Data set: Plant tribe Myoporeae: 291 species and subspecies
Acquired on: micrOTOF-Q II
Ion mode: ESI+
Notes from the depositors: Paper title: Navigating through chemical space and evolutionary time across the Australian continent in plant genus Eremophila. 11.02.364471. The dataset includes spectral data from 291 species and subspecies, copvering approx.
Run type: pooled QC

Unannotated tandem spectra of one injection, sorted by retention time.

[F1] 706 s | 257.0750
79.054,3%
103.054,21%
107.047,3%
131.049,54%
132.051,6%
151.037,3%
153.018,100%
154.021,8%
173.058,4%

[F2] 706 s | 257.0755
79.053,3%
103.054,14%
107.050,3%
131.048,47%
132.053,3%
151.039,2%
153.018,100%
154.020,6%
173.061,2%

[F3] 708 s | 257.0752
79.054,2%
91.055,2%
103.054,17%
107.049,3%
131.048,47%
132.053,2%
151.037,3%
153.017,100%
154.021,9%

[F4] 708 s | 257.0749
91.053,4%
103.053,16%
107.049,4%
131.049,50%
132.054,3%
151.040,3%
153.018,100%
154.022,8%

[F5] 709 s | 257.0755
103.054,16%
107.048,2%
131.048,40%
132.050,4%
153.017,100%
154.021,7%
173.058,3%

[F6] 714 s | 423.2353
81.069,61%
91.055,37%
93.070,55%
95.085,79%
105.071,69%
107.086,100%
109.101,58%
119.086,45%
121.100,66%
125.096,39%
131.084,75%
133.102,60%
135.118,41%
145.100,52%
147.116,41%
151.111,31%
157.101,33%
159.115,71%
161.130,31%
171.115,54%
185.133,35%
187.145,28%
199.148,45%
213.159,36%
255.213,31%
265.197,53%
283.202,79%
301.217,78%

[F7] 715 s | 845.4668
105.077,3%
123.091,4%
149.100,2%
185.139,3%
187.143,2%
213.170,2%
226.204,2%
227.136,3%
255.205,6%
256.208,2%
265.193,12%
273.226,3%
283.204,24%
284.215,4%
285.201,2%
301.216,100%
302.217,28%
303.223,3%
319.224,11%
387.224,3%
405.230,68%
405.430,2%
406.237,17%
407.220,4%
423.238,18%
423.378,3%
424.238,7%
791.486,3%

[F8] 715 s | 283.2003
79.053,5%
91.052,9%
93.069,10%
95.088,6%
105.067,14%
107.091,5%
109.105,6%
119.088,5%
121.066,4%
131.082,7%
133.120,5%
135.116,5%
147.114,5%
157.103,4%
168.002,5%
173.131,5%
199.147,5%
213.175,4%
241.199,6%
270.050,100%
270.241,4%
271.057,5%

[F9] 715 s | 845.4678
147.112,3%
255.205,7%
265.196,4%
283.207,20%
284.224,4%
301.214,100%
302.223,18%
319.220,6%
320.230,3%
387.215,2%
405.227,54%
405.378,2%
406.229,14%
407.229,3%
423.238,21%
424.242,5%

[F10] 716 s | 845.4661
163.139,2%
173.130,3%
215.115,3%
239.188,2%
255.211,7%
265.193,6%
273.259,2%
283.208,20%
284.209,6%
301.216,100%
302.218,19%
319.218,5%
387.208,4%
405.228,64%
406.229,24%
408.226,2%
423.238,20%
424.246,4%
424.327,3%
425.241,3%

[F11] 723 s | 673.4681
81.069,4%
95.110,4%
127.110,4%
145.098,4%
151.070,6%
187.144,7%
189.106,4%
191.101,5%
192.104,4%
199.143,5%
245.152,31%
246.155,6%
255.210,15%
273.225,15%
274.224,10%
283.202,5%
301.215,100%
301.300,4%
302.220,13%
319.227,30%
320.233,9%

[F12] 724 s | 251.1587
67.054,11%
69.068,6%
77.042,4%
79.054,24%
81.069,29%
83.048,100%
84.051,6%
85.065,12%
91.053,16%
93.070,30%
94.075,6%
95.086,9%
105.068,14%
107.049,5%
107.085,48%
109.101,6%
111.044,19%
111.080,6%
119.084,13%
121.065,7%
121.100,18%
123.081,6%
131.082,16%
135.081,8%
147.077,6%
149.094,28%
150.099,6%
195.099,5%
